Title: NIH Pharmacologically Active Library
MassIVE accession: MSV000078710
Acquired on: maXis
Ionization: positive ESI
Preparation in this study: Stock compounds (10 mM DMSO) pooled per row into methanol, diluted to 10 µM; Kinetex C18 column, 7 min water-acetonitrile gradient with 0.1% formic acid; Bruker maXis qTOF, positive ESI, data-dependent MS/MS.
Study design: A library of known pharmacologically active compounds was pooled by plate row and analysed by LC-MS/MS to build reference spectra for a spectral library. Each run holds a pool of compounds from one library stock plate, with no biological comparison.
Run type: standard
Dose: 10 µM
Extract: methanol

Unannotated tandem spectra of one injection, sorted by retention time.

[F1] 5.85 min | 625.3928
112.0494 10%, 133.0666 10%, 158.0787 8%, 162.0118 9%, 170.1060 10%, 171.0548 9%, 172.8322 8%, 199.0980 13%, 215.0776 10%, 224.1144 10%, 271.1561 9%, 287.1420 9%, 322.8120 10%, 339.1930 9%, 355.9644 9%, 365.1405 9%, 371.1554 9%, 375.2080 9%, 401.0135 11%, 408.1879 9%, 409.7577 9%, 450.2397 9%, 474.0755 10%, 514.2647 10%, 553.2997 10%, 562.9013 9%, 606.2532 9%, 625.3890 100%.

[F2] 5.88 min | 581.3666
101.0591 14%, 136.9122 15%, 140.0767 15%, 185.1163 14%, 230.1254 13%, 243.1196 15%, 246.1096 11%, 299.9408 15%, 315.0913 16%, 357.1520 17%, 361.1693 16%, 371.2435 10%, 381.0250 10%, 381.8530 15%, 400.2286 15%, 403.2526 14%, 405.1614 13%, 411.0761 11%, 427.1915 14%, 469.2704 13%, 481.4015 11%, 494.7600 11%, 498.2415 17%, 499.7977 10%, 500.3363 15%, 562.1082 15%, 578.3676 15%, 581.3609 100%.

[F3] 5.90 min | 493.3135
133.0757 9%, 142.0589 9%, 143.0914 15%, 171.0649 11%, 199.0921 11%, 214.9110 9%, 243.1178 17%, 255.1048 9%, 271.1460 12%, 294.0750 10%, 295.1580 10%, 304.0705 9%, 305.1369 9%, 309.9118 10%, 310.0485 12%, 347.1568 9%, 369.1446 11%, 379.8329 9%, 401.1725 9%, 404.3961 11%, 405.1690 18%, 419.1579 10%, 421.1733 9%, 435.8572 9%, 440.8119 10%, 479.2810 12%, 490.5230 9%, 493.3098 100%.

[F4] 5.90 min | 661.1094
105.0432 100%, 167.0659 26%, 209.0156 22%, 221.0763 26%, 241.9955 61%, 255.0699 25%, 267.0744 27%, 277.2101 25%, 282.0828 26%, 286.0123 26%, 289.1466 28%, 290.8210 22%, 346.0325 51%, 347.0381 32%, 348.0288 26%, 375.2963 30%, 383.1373 25%, 392.3080 25%, 398.9908 27%, 401.9303 25%, 403.1883 29%, 408.8955 24%, 439.0299 23%, 445.3031 27%, 464.0128 40%, 467.2783 22%, 496.2616 23%, 548.9256 28%.

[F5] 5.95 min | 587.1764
102.0560 10%, 118.0632 12%, 119.0666 10%, 152.0684 10%, 176.9515 13%, 185.9812 10%, 186.0049 19%, 187.9898 12%, 194.0968 28%, 195.9997 22%, 202.9755 13%, 276.0137 11%, 291.7793 10%, 302.8677 12%, 305.0804 100%, 306.0821 19%, 307.0845 14%, 329.9872 10%, 333.2006 12%, 347.0190 10%, 364.0336 17%, 371.1746 12%, 391.6937 12%, 413.7318 10%, 551.3117 11%, 584.3365 10%, 584.3742 17%, 585.3574 10%.

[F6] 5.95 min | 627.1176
118.0638 26%, 154.0751 38%, 161.1263 23%, 168.0819 47%, 183.9791 22%, 185.9972 36%, 186.9963 32%, 187.9969 35%, 193.9778 30%, 194.0942 28%, 195.9917 31%, 196.1122 39%, 197.9868 22%, 229.9594 22%, 239.9754 46%, 241.9808 20%, 250.1479 20%, 258.0284 25%, 260.0245 41%, 275.0255 23%, 345.0228 100%, 346.0196 70%, 363.0317 98%, 365.0344 44%, 373.0294 40%, 375.0245 27%, 591.6061 23%, 625.3960 21%.

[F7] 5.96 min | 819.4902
141.0820 10%, 147.9995 9%, 289.2214 10%, 299.9099 10%, 312.1447 10%, 367.1820 10%, 369.2056 10%, 370.1936 11%, 373.0713 8%, 378.7401 8%, 388.7762 9%, 419.1909 13%, 421.2339 12%, 422.2283 9%, 443.8431 12%, 452.1550 9%, 509.6936 9%, 522.8765 10%, 527.5931 9%, 537.1822 10%, 537.3916 100%, 537.5258 9%, 538.3920 42%, 539.4042 34%, 539.4450 9%, 540.4026 18%, 579.3398 11%, 621.0942 9%.

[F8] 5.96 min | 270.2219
98.9869 31%, 116.8422 100%, 139.1032 51%, 170.0852 45%, 171.1048 97%, 172.1082 47%, 173.1149 38%, 180.0789 9%, 181.0845 43%, 184.1086 72%, 184.2291 24%, 186.1224 61%, 190.0119 42%, 196.9301 46%, 198.1128 68%, 216.9410 46%, 223.0489 46%, 224.1233 18%, 224.9226 42%, 246.9566 49%.

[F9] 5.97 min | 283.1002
51.0519 19%, 61.0016 21%, 92.0455 21%, 106.0632 100%, 106.0765 24%, 117.0568 22%, 118.0607 23%, 119.0588 41%, 120.0374 19%, 123.0214 31%, 123.8595 23%, 124.0230 21%, 145.0723 19%, 149.0111 23%, 154.0805 19%, 160.9111 24%, 162.0348 20%, 163.0600 20%, 171.1045 30%, 173.0784 19%, 177.0495 41%, 178.0495 19%, 181.1142 19%, 194.1166 19%, 210.1240 20%, 224.1087 22%, 226.0676 24%, 238.9252 23%.

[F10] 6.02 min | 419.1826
102.1002 20%, 152.9779 12%, 157.0868 23%, 161.0909 18%, 213.0827 23%, 228.9252 7%, 251.0962 16%, 254.7523 4%, 270.1737 21%, 274.0512 16%, 274.1369 19%, 277.7540 18%, 278.1157 24%, 285.0959 21%, 285.3417 4%, 290.1597 31%, 293.8875 17%, 299.2518 14%, 310.1504 16%, 311.0764 22%, 328.1442 11%, 348.9617 7%, 352.1517 17%, 363.2033 20%, 371.2281 19%, 417.0581 22%, 417.2370 17%, 419.1770 100%.

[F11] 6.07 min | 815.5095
141.0490 22%, 199.0867 15%, 283.1003 23%, 288.9202 16%, 304.1055 23%, 305.1929 19%, 347.2276 16%, 372.1722 15%, 419.1706 22%, 430.0632 20%, 433.8530 17%, 437.0220 17%, 473.2698 16%, 479.1682 14%, 510.2150 13%, 537.4028 72%, 543.1033 18%, 548.7816 15%, 568.8054 14%, 666.0930 13%, 679.6301 17%, 710.3611 20%, 715.3671 15%, 725.0834 18%, 729.3935 16%, 806.3033 14%, 813.9910 15%, 815.5166 100%.

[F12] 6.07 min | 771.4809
106.9367 14%, 108.0800 13%, 184.1643 12%, 216.8912 14%, 257.1310 22%, 287.1434 17%, 331.1619 12%, 338.9071 16%, 363.2034 16%, 394.3391 16%, 400.0893 14%, 450.3327 12%, 466.8314 18%, 479.2289 12%, 491.1629 17%, 495.3669 13%, 497.1271 14%, 499.3263 13%, 526.7339 12%, 537.3807 14%, 586.2736 13%, 643.0309 20%, 644.3843 15%, 647.7385 12%, 685.3778 13%, 686.3455 12%, 745.8700 18%, 771.4891 100%.

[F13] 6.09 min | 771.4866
129.9850 11%, 228.1548 7%, 229.0667 10%, 243.1148 7%, 244.1262 7%, 282.9226 7%, 316.7751 7%, 317.1613 7%, 338.2586 6%, 342.8904 7%, 375.2192 6%, 420.2058 8%, 426.8621 6%, 435.2259 7%, 437.2255 6%, 455.0796 7%, 486.5944 9%, 486.9193 7%, 507.2727 7%, 507.3143 7%, 574.0195 8%, 613.6310 7%, 685.3644 9%, 698.7061 7%, 699.0691 7%, 742.7687 6%, 767.3797 7%, 771.4846 100%.

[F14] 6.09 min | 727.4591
94.0034 7%, 199.0982 10%, 246.1063 9%, 266.0183 10%, 274.1433 11%, 315.6955 9%, 365.1402 9%, 391.1932 8%, 414.7807 7%, 436.2272 8%, 440.2355 9%, 453.1201 12%, 460.9494 8%, 464.2457 12%, 465.2326 7%, 467.4418 9%, 479.2783 10%, 495.0829 7%, 517.9133 10%, 532.1008 6%, 591.4410 8%, 615.2344 7%, 628.8659 8%, 641.3351 9%, 641.3439 8%, 685.2762 10%, 724.2897 6%, 727.4579 100%.

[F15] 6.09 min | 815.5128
107.9682 15%, 136.9238 17%, 169.0820 14%, 185.0809 22%, 189.9734 13%, 214.1152 21%, 243.1210 17%, 300.1406 17%, 319.1423 15%, 386.2135 22%, 415.8962 19%, 442.9542 19%, 453.8491 16%, 454.1714 16%, 466.3065 15%, 478.8628 18%, 483.8629 15%, 489.2675 15%, 537.3799 36%, 552.2977 14%, 562.1219 14%, 645.8447 21%, 673.3860 19%, 690.4024 17%, 692.0089 24%, 727.6415 19%, 781.9047 17%, 815.5069 100%.

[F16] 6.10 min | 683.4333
111.0424 9%, 162.0623 8%, 172.0662 7%, 199.0950 7%, 227.1188 10%, 243.1308 11%, 246.1095 9%, 311.1535 11%, 313.1826 12%, 329.0930 9%, 329.2591 8%, 347.1606 8%, 379.7088 10%, 386.4599 7%, 404.1756 7%, 419.2290 11%, 435.2176 9%, 535.0618 9%, 537.4031 7%, 564.7109 8%, 578.5826 9%, 598.3345 11%, 619.8690 11%, 668.4728 8%, 676.3954 8%, 677.0116 11%, 680.4629 12%, 683.4324 100%.

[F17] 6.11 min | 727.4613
111.0363 4%, 142.0579 3%, 155.0659 3%, 199.0953 7%, 212.0353 4%, 257.1312 4%, 273.1289 5%, 288.1462 6%, 298.2441 4%, 303.1430 5%, 303.8906 3%, 315.1870 3%, 317.1800 3%, 360.1981 3%, 379.1667 5%, 391.1960 5%, 420.6841 3%, 463.2539 7%, 480.5027 4%, 537.4087 4%, 540.9720 3%, 602.0903 4%, 621.0203 4%, 641.3360 8%, 642.3541 4%, 652.3671 3%, 684.2097 4%, 727.4584 100%.

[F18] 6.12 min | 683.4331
155.0703 7%, 156.0813 7%, 167.8525 6%, 170.0905 6%, 186.0927 9%, 188.0636 6%, 199.1037 6%, 230.1166 6%, 233.1215 6%, 279.0994 6%, 315.1800 6%, 331.1642 6%, 347.1612 7%, 414.0844 6%, 416.0714 6%, 422.4413 6%, 445.7619 6%, 450.7935 6%, 557.2798 6%, 597.3154 23%, 598.3179 13%, 599.3048 6%, 600.3529 6%, 611.1791 6%, 637.4412 6%, 640.1275 6%, 680.4633 7%, 683.4339 100%.

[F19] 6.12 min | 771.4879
127.0362 16%, 183.0991 12%, 204.9085 18%, 210.9990 13%, 266.0383 14%, 277.9401 15%, 282.1736 15%, 310.8135 13%, 371.1902 17%, 372.1725 18%, 389.2908 11%, 400.1852 12%, 446.1822 14%, 456.0107 14%, 459.0718 12%, 488.8018 14%, 502.9982 11%, 523.1090 12%, 524.2614 14%, 546.7975 19%, 550.9384 19%, 575.1655 11%, 609.7431 16%, 619.1072 11%, 622.1219 15%, 685.3875 11%, 690.3461 12%, 771.4907 100%.

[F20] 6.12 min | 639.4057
120.9747 10%, 127.0339 9%, 132.9864 8%, 140.9073 9%, 142.0631 9%, 149.1326 8%, 199.0897 10%, 214.1272 8%, 215.0822 9%, 243.1190 8%, 256.9972 12%, 287.1504 10%, 303.1451 8%, 357.2276 9%, 359.2015 9%, 360.1603 8%, 363.1994 8%, 376.2037 8%, 378.1519 8%, 443.1841 10%, 513.2772 10%, 514.2651 8%, 554.2715 8%, 554.3213 8%, 558.0859 8%, 581.3014 9%, 612.1341 8%, 639.4042 100%.

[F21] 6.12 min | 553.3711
188.0636 28%, 216.9148 27%, 217.0555 31%, 259.1202 25%, 261.0429 28%, 279.2224 27%, 286.8536 21%, 292.1230 23%, 304.8977 21%, 314.1984 22%, 316.1560 26%, 317.7364 22%, 324.2478 25%, 334.1142 28%, 339.9415 27%, 350.7827 28%, 353.0192 28%, 392.8490 28%, 419.1872 22%, 420.1821 30%, 423.4196 22%, 464.1564 22%, 464.8299 21%, 468.1357 23%, 487.2936 22%, 493.3050 23%, 519.8229 38%, 551.3517 100%.

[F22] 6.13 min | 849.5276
160.8916 11%, 225.1198 11%, 240.9542 25%, 241.9561 11%, 242.9664 10%, 305.2557 13%, 314.0714 14%, 329.9715 11%, 333.2372 12%, 335.1243 36%, 336.1393 14%, 371.1595 12%, 409.1419 22%, 412.1548 10%, 473.1533 11%, 515.2225 15%, 537.3935 100%, 538.3958 29%, 541.3934 12%, 577.3226 18%, 577.3634 19%, 581.5461 12%, 596.1807 13%, 673.7230 12%, 694.0064 11%, 722.6635 11%, 733.3612 13%, 808.0068 16%.

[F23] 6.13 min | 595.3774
107.0562 17%, 123.1119 22%, 155.0654 21%, 158.0914 24%, 162.9634 18%, 199.0813 18%, 200.1048 13%, 201.0012 18%, 243.1245 15%, 263.9323 21%, 269.8273 20%, 288.9227 12%, 297.0628 20%, 302.1340 16%, 312.1343 16%, 317.1158 14%, 318.1339 20%, 329.1657 20%, 408.5019 16%, 438.2715 18%, 477.8015 16%, 488.7798 20%, 509.2762 12%, 512.2180 13%, 546.4439 15%, 552.3548 14%, 593.3809 18%, 595.3824 100%.

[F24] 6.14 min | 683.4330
80.9124 3%, 139.0706 3%, 140.1430 3%, 155.0663 3%, 185.0847 3%, 197.0619 3%, 287.1510 3%, 288.1602 3%, 302.2729 4%, 315.1557 3%, 315.1804 3%, 317.3928 3%, 331.1651 4%, 397.9075 3%, 405.1600 4%, 410.2261 3%, 416.0964 3%, 419.2156 6%, 420.1827 3%, 421.2483 3%, 432.4083 3%, 440.1659 3%, 452.8800 3%, 469.4551 3%, 508.1187 3%, 597.3253 12%, 598.3398 3%, 683.4346 100%.

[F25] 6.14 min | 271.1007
86.9842 19%, 92.0489 66%, 93.0617 29%, 94.0616 35%, 106.0538 23%, 109.0987 24%, 118.0569 21%, 118.0721 39%, 124.1212 21%, 128.0637 37%, 139.0448 26%, 150.0260 100%, 151.0250 19%, 154.0683 19%, 158.9236 23%, 165.0487 39%, 171.0916 23%, 181.0903 28%, 183.1004 25%, 185.1113 18%, 187.0826 23%, 194.9052 23%, 196.1019 26%, 200.0742 23%, 212.1574 25%, 236.0667 18%, 254.2005 26%, 269.1938 22%.

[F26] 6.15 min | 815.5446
301.1447 5%, 302.1486 4%, 354.0526 3%, 371.2099 3%, 492.8063 4%, 508.8817 3%, 537.3936 100%, 538.3943 36%, 539.3935 11%, 540.3785 3%, 540.3918 3%, 540.4086 3%.

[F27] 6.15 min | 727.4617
128.9459 10%, 131.0701 11%, 145.0126 10%, 156.9400 10%, 177.1267 10%, 199.0900 9%, 213.1036 11%, 259.1655 12%, 264.8939 9%, 281.0751 19%, 298.8705 11%, 301.1216 9%, 328.2677 11%, 331.1735 9%, 361.1853 12%, 364.1114 13%, 385.1671 10%, 395.2598 11%, 402.9017 10%, 405.0902 10%, 431.4858 12%, 450.2408 11%, 467.1938 11%, 524.9004 9%, 549.4778 11%, 554.8986 13%, 611.8839 10%, 727.4614 100%.

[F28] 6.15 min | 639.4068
65.0944 4%, 113.0527 4%, 127.0319 5%, 128.0389 4%, 171.0656 5%, 186.0875 4%, 187.0853 4%, 188.0639 4%, 199.0940 5%, 214.1246 3%, 215.0898 4%, 216.0882 3%, 225.1560 3%, 236.1065 4%, 259.1462 3%, 271.1534 6%, 279.0483 4%, 301.1462 5%, 306.1192 4%, 361.1939 14%, 362.3551 4%, 363.1122 7%, 365.1870 4%, 553.2894 14%, 554.2994 6%, 568.1281 5%, 620.6840 4%, 639.4076 100%.

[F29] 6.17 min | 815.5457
122.9155 5%, 201.8572 4%, 238.9991 7%, 273.3437 5%, 301.1418 9%, 302.1688 6%, 312.8558 5%, 328.8663 5%, 360.8900 5%, 372.1689 5%, 372.8335 5%, 403.1733 6%, 407.1395 5%, 415.7429 5%, 466.7159 5%, 502.3827 5%, 503.1190 5%, 509.6943 6%, 521.6218 4%, 530.8494 7%, 537.3930 100%, 537.4644 5%, 538.4009 27%, 539.3966 7%, 615.0186 6%, 673.1294 5%, 727.4284 4%, 812.5391 5%.

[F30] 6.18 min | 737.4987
257.0739 10%, 288.9274 10%, 301.1393 9%, 320.8949 11%, 325.9240 14%, 365.8222 9%, 401.0459 14%, 402.8097 12%, 420.8558 8%, 443.1898 9%, 458.5605 11%, 474.1281 10%, 474.8262 10%, 477.2364 10%, 486.7887 9%, 495.8505 10%, 513.0339 15%, 537.3951 20%, 538.4292 13%, 544.0228 10%, 591.6069 12%, 616.7178 11%, 675.0311 9%, 681.5782 10%, 682.1500 11%, 695.8380 9%, 735.4707 12%, 737.5016 100%.

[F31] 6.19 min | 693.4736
117.0921 3%, 220.9289 4%, 221.1893 4%, 273.1299 3%, 301.1404 6%, 345.1728 4%, 371.1641 3%, 387.2321 4%, 391.1981 3%, 398.6818 4%, 419.1852 4%, 433.7790 4%, 438.1051 3%, 439.1055 3%, 453.7611 4%, 494.8716 4%, 506.2939 7%, 510.6069 4%, 525.2694 3%, 542.4595 4%, 546.0070 4%, 602.0077 4%, 605.4066 3%, 631.6857 4%, 655.5946 4%, 660.6804 3%, 691.3928 5%, 693.4757 100%.

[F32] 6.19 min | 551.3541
111.0406 4%, 119.9545 4%, 127.0385 4%, 142.0532 4%, 147.1076 4%, 169.0720 5%, 170.0932 4%, 186.0982 4%, 199.0898 8%, 210.1904 5%, 225.8493 4%, 237.0952 4%, 268.0290 4%, 279.0464 5%, 287.1464 5%, 303.1384 5%, 312.8136 5%, 331.1515 5%, 331.1805 6%, 358.1501 4%, 389.1301 4%, 425.2138 5%, 465.2477 7%, 466.2290 4%, 466.2585 8%, 487.9884 5%, 549.3512 4%, 551.3559 100%.

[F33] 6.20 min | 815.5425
199.0393 17%, 263.1731 17%, 275.9297 15%, 285.7088 14%, 306.0633 15%, 358.7832 19%, 361.2417 17%, 377.0653 21%, 403.1733 14%, 418.1734 13%, 419.1671 12%, 432.2506 17%, 449.1894 14%, 466.2259 13%, 479.0034 24%, 503.7711 14%, 537.3909 100%, 537.4751 17%, 538.3993 66%, 539.4001 31%, 539.4458 13%, 541.3984 15%, 562.6849 15%, 601.7684 16%, 654.6776 17%, 673.6563 18%, 703.6673 13%, 815.5413 17%.

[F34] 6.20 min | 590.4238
107.0481 81%, 121.0579 68%, 135.1014 87%, 138.0092 74%, 142.0580 77%, 166.0935 63%, 171.0655 76%, 177.1637 76%, 243.1278 100%, 245.1929 68%, 247.2133 77%, 248.2128 77%, 249.1796 77%, 250.0979 81%, 256.0569 77%, 269.0760 69%, 281.0849 71%, 289.1846 84%, 314.0469 74%, 359.3716 61%, 373.8758 63%, 388.1256 65%, 444.3052 81%, 505.1212 63%, 509.2810 66%, 546.3838 69%, 568.7208 76%, 587.3496 84%.

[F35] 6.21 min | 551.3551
99.9239 2%, 112.0494 4%, 126.0632 3%, 127.0380 5%, 128.0343 2%, 129.9898 3%, 155.0705 5%, 156.0743 2%, 171.0630 4%, 171.1072 3%, 174.2089 3%, 175.9366 2%, 183.0938 2%, 185.0760 3%, 188.0665 5%, 199.0940 8%, 213.0976 2%, 215.0905 5%, 227.1254 5%, 287.1441 6%, 375.8528 3%, 465.2460 13%, 466.2451 6%, 479.3390 2%, 480.2602 4%, 495.2968 3%, 511.1874 3%, 551.3547 100%.

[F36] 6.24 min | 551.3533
107.9685 7%, 110.9421 8%, 111.0448 6%, 127.0363 6%, 155.0640 6%, 156.0908 6%, 171.0642 7%, 186.0917 9%, 188.2085 8%, 199.0880 18%, 203.0636 7%, 215.0926 7%, 216.0921 7%, 222.9037 7%, 227.1237 6%, 237.2148 6%, 252.8313 6%, 312.0221 6%, 316.3934 7%, 331.1805 7%, 358.8021 6%, 394.7651 6%, 440.7589 7%, 470.9093 7%, 494.2785 6%, 515.3314 9%, 549.3563 6%, 551.3569 100%.

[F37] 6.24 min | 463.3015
104.1276 5%, 105.0415 5%, 115.0529 5%, 127.0341 8%, 130.0647 5%, 130.0988 8%, 140.0581 6%, 143.0680 6%, 144.0506 6%, 144.0768 9%, 154.0633 5%, 167.0719 100%, 168.0795 100%, 169.0822 17%, 172.0749 20%, 173.0759 6%, 182.0557 5%, 184.0715 8%, 184.7891 6%, 186.0874 6%, 188.0720 6%, 201.0973 5%, 215.0901 5%, 216.9795 6%, 218.0715 6%, 292.1505 5%, 373.9913 5%, 463.3050 95%.

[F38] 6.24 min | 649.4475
155.0655 14%, 242.1481 16%, 251.1220 19%, 270.0237 14%, 277.2175 16%, 297.1729 14%, 301.3564 13%, 312.2155 19%, 312.9468 18%, 315.2014 20%, 330.8076 15%, 335.1223 17%, 362.0102 16%, 366.1307 14%, 380.9714 19%, 389.9827 13%, 443.7936 14%, 445.8127 14%, 479.1168 13%, 482.8840 14%, 493.5133 21%, 516.7919 13%, 528.2846 13%, 567.2647 16%, 579.8057 16%, 634.6307 16%, 647.4306 14%, 649.4465 100%.

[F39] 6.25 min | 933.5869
132.9911 17%, 158.9661 20%, 165.0588 18%, 226.9424 16%, 306.8508 15%, 313.1905 22%, 349.1930 21%, 405.1822 23%, 419.1846 37%, 419.2732 27%, 420.1946 24%, 425.1378 20%, 433.0042 21%, 435.9374 20%, 445.1154 17%, 448.2873 20%, 460.0238 16%, 471.7995 20%, 510.7285 17%, 534.9205 17%, 537.3962 100%, 538.4023 28%, 539.3892 35%, 540.3894 19%, 558.1241 16%, 558.7214 18%, 698.6185 23%, 713.3947 16%.

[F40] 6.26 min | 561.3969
132.9841 3%, 189.0202 3%, 221.9180 3%, 232.8936 3%, 235.8799 3%, 246.0537 3%, 254.0541 3%, 270.8615 3%, 310.8241 3%, 310.9996 3%, 345.8200 3%, 369.0459 3%, 372.1687 3%, 373.6908 4%, 393.0898 3%, 393.2057 3%, 397.4227 4%, 403.9688 3%, 406.4007 3%, 416.3192 3%, 432.3994 3%, 475.7025 3%, 485.7658 3%, 512.7678 3%, 532.4279 3%, 536.7491 3%, 559.4127 3%, 561.3955 100%.

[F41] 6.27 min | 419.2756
127.0025 8%, 127.0362 10%, 131.0972 11%, 145.1010 8%, 164.9180 7%, 182.8918 9%, 200.1527 9%, 219.0159 8%, 238.0737 9%, 239.1375 7%, 242.8763 6%, 253.0178 7%, 268.2993 6%, 279.0529 6%, 293.1333 16%, 305.2141 7%, 322.7300 6%, 322.9374 7%, 329.6896 10%, 333.0156 9%, 333.1645 8%, 343.0717 7%, 347.1834 6%, 354.9478 7%, 355.2065 6%, 358.7226 7%, 377.1656 6%, 419.2738 100%.

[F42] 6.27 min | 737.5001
107.9684 14%, 154.0459 15%, 210.9601 25%, 224.0758 14%, 276.1942 15%, 320.1998 22%, 358.9036 15%, 372.1495 18%, 377.1695 21%, 377.8501 27%, 427.1508 15%, 457.2612 18%, 459.9636 21%, 490.8811 18%, 537.4166 17%, 538.3828 18%, 539.3947 18%, 555.0291 14%, 555.7468 17%, 558.9044 18%, 597.0607 16%, 619.4094 16%, 628.9569 21%, 634.7556 18%, 696.5203 16%, 697.5030 18%, 734.4451 14%, 737.5013 100%.

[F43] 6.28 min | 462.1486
58.9300 9%, 115.0594 8%, 144.0785 12%, 155.0661 7%, 166.9843 9%, 167.0719 100%, 167.1386 11%, 168.0788 99%, 169.0896 13%, 172.0732 14%, 177.9057 10%, 182.0605 7%, 183.0583 7%, 184.0735 8%, 184.0836 10%, 188.0632 8%, 202.1028 8%, 212.8326 9%, 215.0953 9%, 220.0800 8%, 222.9743 10%, 232.8506 9%, 264.8670 8%, 276.9979 8%, 320.0602 8%, 325.1545 8%, 397.0013 9%, 414.2698 8%.

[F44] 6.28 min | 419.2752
127.0292 11%, 144.9018 13%, 147.8831 8%, 149.0229 10%, 155.0724 12%, 162.0876 10%, 162.9732 9%, 174.0508 13%, 183.1094 11%, 199.2381 12%, 200.1044 11%, 221.9056 8%, 223.1259 10%, 246.9312 10%, 276.1273 11%, 292.1495 10%, 293.1370 14%, 333.1621 19%, 334.1682 9%, 342.0210 8%, 353.0371 12%, 371.9874 9%, 372.1717 9%, 387.0195 13%, 389.2153 9%, 403.0522 9%, 403.1801 8%, 419.2730 100%.

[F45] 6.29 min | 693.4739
132.9884 14%, 157.0941 13%, 216.9759 17%, 217.8446 13%, 245.2327 15%, 249.0878 17%, 254.9903 15%, 282.0727 15%, 288.9219 31%, 307.1236 26%, 322.1217 13%, 335.9525 14%, 345.1902 17%, 356.8958 16%, 375.2460 21%, 375.2884 15%, 408.1833 17%, 409.0161 17%, 412.1794 20%, 419.2270 13%, 514.0383 15%, 537.4048 17%, 555.9191 14%, 557.7932 15%, 658.5161 14%, 675.4171 14%, 691.4117 16%, 693.4736 100%.

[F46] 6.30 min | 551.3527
142.0552 13%, 168.1463 35%, 185.1052 30%, 211.0014 18%, 227.8421 25%, 243.1147 27%, 249.1035 32%, 255.2224 22%, 285.0053 20%, 285.1431 24%, 313.1807 19%, 314.1906 18%, 331.1831 20%, 371.1702 23%, 372.3714 24%, 389.1800 20%, 405.8943 21%, 425.7441 17%, 460.0266 23%, 465.2345 30%, 469.6820 16%, 479.4682 22%, 480.2617 22%, 507.2737 23%, 544.4763 11%, 549.3242 18%, 549.3732 13%, 551.3500 100%.

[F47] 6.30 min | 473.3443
114.9459 4%, 151.9628 4%, 165.9495 4%, 167.8626 3%, 171.9800 5%, 184.8942 5%, 186.8316 5%, 222.1579 4%, 234.2439 4%, 247.0221 4%, 251.0457 3%, 258.8475 4%, 259.1358 4%, 263.1628 4%, 283.9446 5%, 293.1303 3%, 308.8231 4%, 314.0850 5%, 350.2269 4%, 374.1944 4%, 377.9501 4%, 382.1913 3%, 413.2499 4%, 414.7726 4%, 428.8383 4%, 465.8081 4%, 469.2338 4%, 473.3431 100%.

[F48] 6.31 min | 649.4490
146.9383 11%, 192.8814 11%, 216.9790 7%, 239.0571 10%, 260.1589 8%, 278.9527 9%, 287.8586 7%, 299.1139 11%, 302.8709 14%, 317.1366 9%, 335.1032 7%, 336.1388 9%, 348.1886 9%, 348.9244 6%, 408.3766 8%, 442.4266 7%, 472.7413 9%, 486.1204 13%, 510.7587 7%, 513.2493 6%, 517.5284 11%, 528.7637 8%, 530.3852 8%, 537.4038 10%, 565.2314 7%, 577.7739 10%, 604.3918 7%, 649.4445 100%.

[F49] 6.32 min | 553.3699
102.0881 17%, 107.0787 31%, 114.0513 25%, 139.0702 19%, 162.9987 26%, 177.1156 30%, 244.1431 26%, 246.0345 35%, 262.8562 22%, 268.1946 20%, 277.0610 18%, 281.9258 19%, 288.9301 22%, 290.1494 21%, 350.2716 20%, 353.2094 24%, 354.3325 29%, 357.1066 27%, 359.0199 22%, 373.2902 20%, 379.0731 17%, 385.1652 26%, 419.7531 15%, 431.8690 32%, 465.2541 22%, 469.1217 27%, 536.4070 31%, 551.3463 100%.

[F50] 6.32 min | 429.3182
108.0676 10%, 182.8295 12%, 194.9602 6%, 202.1057 8%, 223.9950 9%, 224.1500 9%, 229.1179 8%, 230.8656 8%, 232.0769 8%, 251.1245 5%, 258.1595 8%, 267.9404 8%, 272.0251 11%, 300.8893 7%, 311.2984 10%, 315.2183 6%, 351.8677 7%, 363.1425 7%, 371.1743 9%, 373.8134 9%, 376.8635 10%, 389.1685 5%, 404.0921 7%, 405.2012 7%, 419.1865 6%, 426.2784 5%, 427.3311 6%, 429.3165 100%.

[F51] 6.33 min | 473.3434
94.0749 19%, 97.1027 17%, 130.0236 18%, 144.0645 15%, 149.0206 18%, 183.0369 16%, 187.0303 13%, 216.9937 19%, 227.1248 20%, 268.1262 13%, 273.2017 14%, 279.0624 22%, 283.0734 19%, 312.8200 18%, 323.3806 15%, 326.8402 15%, 334.0620 18%, 359.4085 19%, 365.1518 12%, 385.1895 14%, 404.1842 13%, 405.1412 14%, 407.1026 16%, 411.1204 16%, 443.8596 13%, 449.2433 13%, 471.3748 15%, 473.3427 100%.
